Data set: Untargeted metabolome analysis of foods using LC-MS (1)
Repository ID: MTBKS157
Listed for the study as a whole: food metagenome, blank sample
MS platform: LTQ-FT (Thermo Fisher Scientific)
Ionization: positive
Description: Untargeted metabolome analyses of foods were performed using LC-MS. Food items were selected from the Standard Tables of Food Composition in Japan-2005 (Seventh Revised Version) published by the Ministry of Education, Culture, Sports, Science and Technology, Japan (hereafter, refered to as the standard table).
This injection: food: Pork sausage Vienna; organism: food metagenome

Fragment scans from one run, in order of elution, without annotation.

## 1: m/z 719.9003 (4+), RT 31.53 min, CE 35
625.0493 38
628.6437 35
657.1706 48
689.4645 39
691.5693 39
773.1423 65
805.5676 35
837.9598 57
921.4697 100
922.1440 53
1889.7429 32
1909.1383 30
1923.4442 48
1983.1843 30

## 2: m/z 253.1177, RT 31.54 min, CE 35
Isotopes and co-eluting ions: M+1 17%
165.9949 100
207.1514 62
235.0942 89

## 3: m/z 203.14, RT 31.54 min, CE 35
132.0180 29
156.0260 9
157.0057 96
174.0278 15
185.0291 100

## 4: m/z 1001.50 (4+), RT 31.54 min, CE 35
791.3722 12
837.2976 53
887.8999 49
928.5267 74
1116.0389 100
1183.6804 19
1721.2889 10
1753.1481 7
1872.6588 10
1939.5099 11
1961.8492 20
1964.3954 9
1970.9843 26
1985.2013 9

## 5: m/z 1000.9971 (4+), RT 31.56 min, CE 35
791.1080 13
837.2990 36
887.9957 45
928.4523 48
1054.6924 10
1116.0026 100
1183.8423 16
1237.5522 8
1953.4358 29
1959.4254 8
1978.1737 13
1984.6979 9
1992.6857 10
1996.5319 12

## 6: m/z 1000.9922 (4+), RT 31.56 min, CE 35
791.4698 11
837.3833 43
887.7028 12
888.3203 32
928.6182 56
1054.5909 8
1116.0455 100
1116.8098 6
1183.8540 17
1237.9547 6
1886.1793 18
1925.9425 11
1957.2413 6
1983.6808 6

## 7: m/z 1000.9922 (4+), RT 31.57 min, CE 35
837.0660 17
887.9470 32
928.3684 53
1054.6118 19
1115.9651 100
1868.0945 10
1887.2792 23
1917.6639 11
1922.0675 13
1960.1532 14
1970.3854 21
1985.1573 59
1990.7570 63
1998.8977 15

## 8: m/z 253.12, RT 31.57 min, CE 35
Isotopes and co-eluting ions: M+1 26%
166.0913 100
207.1947 54
235.1258 91

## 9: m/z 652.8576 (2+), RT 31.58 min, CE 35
547.4113 26
550.3928 87
551.4789 72
569.3338 43
595.9082 43
617.9322 30
755.4938 88
756.5170 100
757.4861 21
898.5797 14
899.5615 27
996.7227 20
1137.6934 42
1138.8143 16

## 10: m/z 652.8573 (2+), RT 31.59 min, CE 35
407.3428 16
547.1556 20
550.4103 93
551.3862 39
569.2105 39
595.6683 30
617.6955 26
755.4541 100
756.4796 54
898.5479 24
899.6000 14
996.6413 13
1136.7833 30
1137.7188 22

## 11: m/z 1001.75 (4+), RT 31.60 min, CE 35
837.4314 34
888.0889 39
928.5927 40
1054.5580 10
1116.1270 100
1183.8809 20
1949.5841 9
1957.8336 8
1964.7509 20
1968.1818 9
1978.3695 11
1991.6798 8
1996.6119 31
1998.7024 9

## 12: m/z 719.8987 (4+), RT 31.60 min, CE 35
592.3306 24
624.5635 35
628.4180 22
652.7185 18
656.9670 28
689.2162 18
691.5385 23
773.0970 63
805.4839 22
837.7940 30
870.0369 40
921.5566 100
1917.8502 48
1966.6305 64

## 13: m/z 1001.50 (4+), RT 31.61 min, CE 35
837.2616 47
887.8593 41
928.4929 66
1054.6002 9
1115.9690 100
1183.6155 24
1237.7280 9
1866.7415 5
1886.4698 12
1921.5824 7
1965.2380 10
1980.0260 20
1980.6383 5
1998.1814 12

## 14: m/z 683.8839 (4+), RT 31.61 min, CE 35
511.8038 36
544.4276 29
576.7630 33
592.3505 24
609.1913 39
641.4209 21
655.3681 32
725.1281 26
790.1163 18
816.0158 20
822.3172 18
864.3234 28
873.5538 100
1942.6760 52

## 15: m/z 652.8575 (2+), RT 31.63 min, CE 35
407.3104 10
547.0700 22
550.3802 100
551.5173 32
569.1236 51
595.5049 16
617.5845 22
755.4856 88
756.4822 53
898.6556 28
899.6425 18
995.7107 19
1136.7053 30
1137.7156 17

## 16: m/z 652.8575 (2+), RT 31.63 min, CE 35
408.3088 12
547.5137 23
550.3766 100
551.4288 62
569.4821 32
595.8946 29
644.6487 13
755.4792 72
756.4923 92
757.4700 21
898.7400 12
899.6501 20
996.7134 18
1137.7200 34

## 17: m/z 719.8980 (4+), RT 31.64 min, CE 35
559.7448 19
592.0848 17
657.0557 20
689.3366 26
691.4174 17
773.1182 33
805.3602 32
837.7932 24
870.1726 16
921.4304 100
936.4548 12
1940.2776 15
1988.1356 15
1991.1091 14

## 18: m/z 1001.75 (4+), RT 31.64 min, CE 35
791.3708 14
837.3055 94
888.0697 86
928.7050 61
1054.7321 19
1115.8217 72
1116.4292 100
1237.8729 25
1912.1429 12
1935.6111 80
1939.0797 23
1941.2413 13
1955.5302 13
1970.7284 49

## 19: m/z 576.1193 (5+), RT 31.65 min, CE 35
444.4156 51
468.7618 71
493.0143 77
495.2764 43
517.2990 89
527.4795 30
592.3349 48
624.6512 48
628.6996 37
689.3641 31
691.1786 34
691.8792 43
715.4837 34
773.1274 100

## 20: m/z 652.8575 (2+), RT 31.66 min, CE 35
407.2832 10
546.8942 13
550.3676 75
551.4042 18
569.0689 33
595.5750 16
617.6152 18
755.4876 100
756.4767 34
898.5728 26
995.6234 19
996.6294 9
1136.7322 28
1137.7881 12

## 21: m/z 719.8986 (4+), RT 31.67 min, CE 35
592.2348 24
624.5584 27
628.4852 22
656.9683 28
689.3870 25
691.2798 30
773.0142 67
805.3730 35
837.7607 21
870.2686 25
921.4568 100
1961.4026 26
1969.2810 32
1970.6482 24

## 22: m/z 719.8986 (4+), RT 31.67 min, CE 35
624.6420 21
628.4982 11
657.1526 20
689.5488 12
691.3362 25
772.9479 22
773.6882 30
805.5750 27
837.8445 15
838.6864 11
870.3281 19
921.6945 100
1953.3639 18
1991.5099 14

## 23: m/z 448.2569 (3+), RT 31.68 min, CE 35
436.4060 23
560.9429 17
570.0755 7
610.5229 100
619.5137 52

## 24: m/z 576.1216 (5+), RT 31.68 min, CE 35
444.3279 78
468.6568 100
492.9827 95
495.1712 72
517.2260 69
560.0543 41
592.2620 36
624.7012 47
689.3692 58
691.4518 58
693.5053 36
773.1237 82
1974.3068 30
1999.8207 61

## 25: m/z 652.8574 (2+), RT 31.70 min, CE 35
407.3200 14
546.9330 16
550.3627 93
551.4255 24
569.1561 32
595.6118 17
617.5106 20
755.4577 100
756.4876 39
898.4961 18
899.6677 11
995.5445 14
1136.6638 29
1137.6465 17

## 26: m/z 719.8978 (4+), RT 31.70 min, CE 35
560.0978 21
592.3868 15
624.8040 47
628.4899 16
657.0837 39
691.3080 29
773.1520 67
805.4439 37
837.9654 36
870.3811 28
887.7527 26
921.4816 100
922.3174 78
936.2949 23

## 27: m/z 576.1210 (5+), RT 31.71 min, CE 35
444.2621 55
468.7479 77
492.9258 100
495.1422 51
517.1716 51
559.8351 38
592.2054 37
624.6454 38
691.4187 72
693.6773 40
773.1514 97
1850.8282 29
1939.0745 29
1973.3503 31

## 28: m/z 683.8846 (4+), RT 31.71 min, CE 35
544.0893 37
576.4968 19
608.9327 33
641.2755 17
674.5474 13
725.4122 19
757.4852 25
789.8293 26
815.7275 16
822.2360 23
864.3847 17
873.6101 100
1849.9812 19
1982.3170 12

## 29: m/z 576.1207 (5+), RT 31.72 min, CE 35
444.3454 61
468.7972 69
493.0472 100
495.2025 35
517.2501 56
560.1819 34
624.5605 43
625.2515 32
657.0462 32
691.5391 73
693.6255 30
773.0742 65
1837.2405 28
1864.8562 54

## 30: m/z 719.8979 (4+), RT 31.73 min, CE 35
592.3885 28
624.8571 49
628.4810 20
657.0880 35
689.3994 22
691.4844 38
773.2547 70
805.4955 26
837.8892 26
887.9478 18
921.6240 100
922.3912 32
936.7755 14
1914.9540 27

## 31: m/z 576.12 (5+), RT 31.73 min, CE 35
420.2156 27
444.2972 54
468.5920 73
492.8959 100
495.2504 31
517.0716 48
560.0095 35
624.6994 48
656.9445 30
691.4506 72
773.1221 73
1890.4955 71
1982.1583 27
1999.7543 42

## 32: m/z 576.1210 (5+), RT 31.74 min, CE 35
444.4382 67
468.6682 82
493.0075 74
517.0397 39
527.4951 36
624.9247 58
657.1187 34
689.2862 30
693.8354 30
773.1674 100
1969.7083 34
1984.0280 33
1991.9651 51
1994.3297 84

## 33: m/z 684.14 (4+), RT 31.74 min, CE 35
576.5712 8
609.1452 10
864.5427 10
873.6057 24
1901.3508 7
1925.9550 23
1939.5939 42
1940.5959 20
1951.2483 100
1961.3531 10
1967.6288 7
1980.2625 26
1984.4729 30
1998.3109 6

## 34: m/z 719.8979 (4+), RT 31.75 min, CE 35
592.5068 51
624.6511 32
628.6503 30
657.2011 59
689.3048 39
691.4852 50
773.1700 46
773.9875 26
805.5829 53
837.8313 42
870.5123 37
887.9001 24
921.5014 100
922.1956 90

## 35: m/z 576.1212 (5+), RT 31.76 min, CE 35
444.2972 63
468.5699 76
492.8427 90
495.1318 39
517.1807 72
592.2160 44
624.6370 58
628.6255 31
656.9588 30
691.3929 57
715.4684 30
773.0435 82
1914.6541 100
1991.9094 55

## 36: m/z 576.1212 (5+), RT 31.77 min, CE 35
444.4113 54
468.7696 71
492.9334 100
495.1362 44
517.1248 57
560.0504 23
592.2905 43
624.8113 28
656.9410 25
689.5185 29
691.5139 76
693.7496 36
773.1960 63
1991.9148 49

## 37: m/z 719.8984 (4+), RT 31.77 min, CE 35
592.3481 32
624.7099 58
628.5718 28
657.0106 42
689.5602 44
691.5943 53
773.2153 70
805.6013 42
838.0349 43
887.8855 26
921.4267 100
922.0859 79
1995.2317 27
1998.7362 35

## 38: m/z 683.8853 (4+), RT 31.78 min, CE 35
511.9087 16
544.3865 27
576.6373 39
592.5339 18
609.0828 33
641.2026 25
655.5616 20
725.2224 31
757.4734 23
789.9767 27
815.7096 14
822.0651 20
864.9047 15
873.5784 100

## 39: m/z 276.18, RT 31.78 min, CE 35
84.8701 11
96.9679 9
114.9314 15
132.8971 12
144.9166 27
198.9922 14
217.1250 100
234.9070 7
243.2234 4

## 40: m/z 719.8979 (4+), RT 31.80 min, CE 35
592.3569 21
624.6196 16
628.5374 17
656.9743 24
689.2755 16
691.4501 30
773.0833 32
805.4091 30
837.6151 15
870.2503 16
887.7664 13
921.5762 100
936.3438 17
1923.5917 15

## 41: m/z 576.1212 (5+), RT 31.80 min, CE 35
420.0989 35
444.3510 51
468.5986 82
492.9044 82
495.1464 39
517.1551 47
592.2087 32
624.6168 51
657.1005 34
691.3931 56
773.0646 73
1949.2063 33
1954.6815 35
1969.2532 100

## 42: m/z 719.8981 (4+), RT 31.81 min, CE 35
592.4286 29
624.6097 20
625.2232 26
628.6823 31
657.0875 48
691.4383 43
773.2448 64
805.6564 22
837.8809 26
870.2316 27
921.6064 100
922.3474 32
1964.5920 33
1972.6368 28

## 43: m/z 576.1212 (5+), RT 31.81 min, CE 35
444.5234 48
468.7741 92
492.9702 100
495.2651 51
517.2654 94
560.0840 46
592.4040 57
624.6623 44
628.5657 40
657.0063 55
691.5508 94
693.7632 45
773.1024 98
1897.8883 58

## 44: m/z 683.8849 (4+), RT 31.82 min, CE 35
544.4536 26
576.7785 26
592.8339 20
608.9840 22
641.3442 18
724.9977 38
789.7343 18
822.1731 18
864.4063 19
873.6251 100
1939.6184 26
1951.3073 15
1985.5187 28
1994.7375 32

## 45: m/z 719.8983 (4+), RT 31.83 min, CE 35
592.3368 24
624.7236 25
628.5197 19
657.0878 29
689.3296 15
691.3939 34
773.1093 60
805.4641 25
837.7781 31
870.1451 19
887.7649 10
921.5622 100
936.3218 10
1967.2267 12

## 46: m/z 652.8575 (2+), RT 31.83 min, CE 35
407.3350 10
547.0748 19
550.3893 100
551.5146 10
595.7519 32
596.5878 8
617.7573 22
755.5202 90
756.5803 25
898.3237 16
995.5760 21
996.5453 8
1136.8308 13
1137.5588 9

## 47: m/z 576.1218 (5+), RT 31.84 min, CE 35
444.3685 43
468.6316 100
492.7775 90
495.3666 30
517.1528 44
527.5353 32
559.9241 37
592.2885 48
624.6776 59
656.9472 48
691.3878 70
693.7363 31
773.1694 68
1962.4445 33

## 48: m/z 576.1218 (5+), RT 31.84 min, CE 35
420.0946 33
444.6044 35
468.6219 100
493.0588 86
495.1968 43
517.2166 62
527.6108 30
560.1093 33
592.3264 45
624.7349 41
689.3091 39
691.4511 89
773.1006 45
1978.4475 30

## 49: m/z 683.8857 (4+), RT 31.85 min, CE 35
511.9395 16
544.2693 28
576.6464 26
592.6508 22
609.0878 14
641.3207 18
725.4997 31
757.5851 15
789.8483 19
864.3689 22
873.7050 100
1941.9772 60
1992.0797 45
1998.2189 15

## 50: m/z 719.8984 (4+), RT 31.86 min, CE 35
592.1926 22
604.5424 9
624.5647 27
628.5986 22
656.9483 25
689.3229 16
691.4178 35
773.1553 44
805.4780 19
837.8629 23
870.2145 17
921.5842 100
936.2656 10
1961.8868 10

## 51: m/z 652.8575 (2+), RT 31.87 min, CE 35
407.4421 15
546.9626 25
550.4011 96
551.5063 27
569.1556 17
595.5010 34
617.3903 17
755.4553 100
756.4667 43
763.6656 20
898.5957 30
995.5436 14
1136.6918 46
1137.7366 17

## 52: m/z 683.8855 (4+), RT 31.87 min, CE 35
544.3395 33
576.6438 20
592.6644 14
608.9886 35
641.2340 22
655.2888 23
673.7342 14
724.9296 36
757.3897 16
789.6274 16
815.8582 17
822.0627 27
873.4731 100
1960.1788 35

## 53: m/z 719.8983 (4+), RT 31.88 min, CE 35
624.8710 38
628.7281 21
657.1458 27
689.5666 19
691.5267 33
773.3104 33
805.7260 17
838.0012 20
870.2990 20
888.2388 18
921.8637 100
922.7849 19
1983.7698 21
1994.5319 38

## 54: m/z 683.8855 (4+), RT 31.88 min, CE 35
544.3196 21
576.6152 26
592.6304 18
609.1936 21
641.4623 26
725.0289 24
725.6661 13
757.4098 20
822.2300 15
873.8616 100
1888.2487 17
1902.1853 13
1913.6785 16
1992.1053 18

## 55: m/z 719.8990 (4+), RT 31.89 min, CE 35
592.2224 27
624.7272 35
628.5153 20
657.1288 24
689.2933 25
691.7211 29
773.2925 62
805.5738 27
837.9521 43
870.1766 32
887.8660 18
921.1885 29
921.8193 100
1918.3922 15

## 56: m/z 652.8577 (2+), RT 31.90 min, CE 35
407.3337 14
547.0634 16
550.4031 72
551.4867 13
569.0854 21
595.7050 21
617.6093 13
755.4765 100
756.5510 30
763.7731 12
898.6128 21
995.5798 14
1136.7629 24
1137.6953 11

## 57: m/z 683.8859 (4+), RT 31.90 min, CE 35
511.8737 16
543.9776 28
576.5916 22
608.9498 27
641.3766 25
655.2771 23
725.0108 46
757.3317 18
789.6927 20
815.8004 21
822.1535 21
873.4094 100
1929.7458 23
1975.2102 20

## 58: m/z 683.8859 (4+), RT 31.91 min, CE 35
511.8563 17
544.2473 46
576.7112 44
592.5518 28
609.1620 43
641.4256 30
655.4169 26
725.1299 32
790.0751 34
822.6334 18
864.3782 18
873.2315 37
873.8359 100
1945.6539 45

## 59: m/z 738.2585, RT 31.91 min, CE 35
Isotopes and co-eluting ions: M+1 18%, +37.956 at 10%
424.3040 5
460.0143 10
494.3621 11
571.1302 21
589.3243 100
609.2385 15
693.1880 5
695.6979 5
697.6087 7
702.1424 7
711.5628 10
720.1379 36
724.8942 11
728.7131 6

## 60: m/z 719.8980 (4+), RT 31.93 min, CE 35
592.3086 21
624.6339 25
628.5731 20
652.7852 14
657.0914 31
689.5056 20
691.2481 23
773.1060 51
805.7331 32
837.9081 29
870.2617 24
921.6754 100
936.3964 16
1973.1917 16
